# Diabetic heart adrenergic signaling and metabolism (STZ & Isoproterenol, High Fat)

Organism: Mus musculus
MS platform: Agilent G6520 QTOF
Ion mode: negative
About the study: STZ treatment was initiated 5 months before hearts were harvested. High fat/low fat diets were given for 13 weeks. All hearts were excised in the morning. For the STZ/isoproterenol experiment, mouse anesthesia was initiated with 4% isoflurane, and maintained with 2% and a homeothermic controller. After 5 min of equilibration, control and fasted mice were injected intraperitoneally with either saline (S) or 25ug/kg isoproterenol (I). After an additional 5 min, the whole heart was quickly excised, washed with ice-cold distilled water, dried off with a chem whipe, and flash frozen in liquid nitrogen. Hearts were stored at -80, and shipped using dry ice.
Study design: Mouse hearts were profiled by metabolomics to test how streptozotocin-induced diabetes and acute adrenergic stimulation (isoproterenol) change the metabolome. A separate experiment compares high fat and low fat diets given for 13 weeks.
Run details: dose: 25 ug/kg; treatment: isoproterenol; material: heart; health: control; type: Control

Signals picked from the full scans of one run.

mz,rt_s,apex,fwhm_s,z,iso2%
409.218,223,4.2e3,16,1,57
986.560,223,1.8e3,23,1,-
923.461,223,1.4e3,34,-,-
353.108,223,9.1e2,13,-,-
201.151,223,8.4e2,15,-,-
574.426,224,4.1e3,23,-,-
677.427,224,3.4e3,12,1,-
193.111,224,2.2e3,16,-,-
249.171,224,1.9e3,16,-,-
733.367,224,1.7e3,18,1,-
1115.804,224,1.3e3,24,-,-
422.214,224,1.3e3,17,-,-
762.487,224,1.2e3,25,-,-
147.107,224,1.1e3,14,-,-
959.607,224,1.0e3,29,-,-
403.152,224,7.9e2,7,-,-
511.302,225,3.5e3,14,1,-
175.138,225,3.3e3,16,-,-
679.443,225,2.5e3,12,1,-
349.199,225,2.5e3,9,-,-
256.209,225,1.8e3,8,-,-
681.460,225,1.3e3,12,-,-
401.152,225,1.2e3,13,-,-
735.385,225,1.1e3,14,-,-
369.227,225,1.1e3,9,-,-
230.185,225,9.7e2,11,-,-
412.213,225,8.9e2,11,-,-
387.292,225,8.8e2,11,-,-
195.126,225,8.7e2,9,-,-
425.196,225,8.4e2,12,-,-
163.138,225,8.2e2,13,-,-
107.079,225,8.2e2,16,-,-
387.182,226,4.1e3,10,1,-
229.183,226,4.0e3,15,1,-
135.108,226,3.3e3,15,-,-
219.126,226,2.3e3,13,-,-
283.095,226,1.3e3,7,-,-
161.122,226,1.2e3,12,-,-
163.062,226,1.0e3,14,-,-
149.123,226,1.0e3,16,-,-
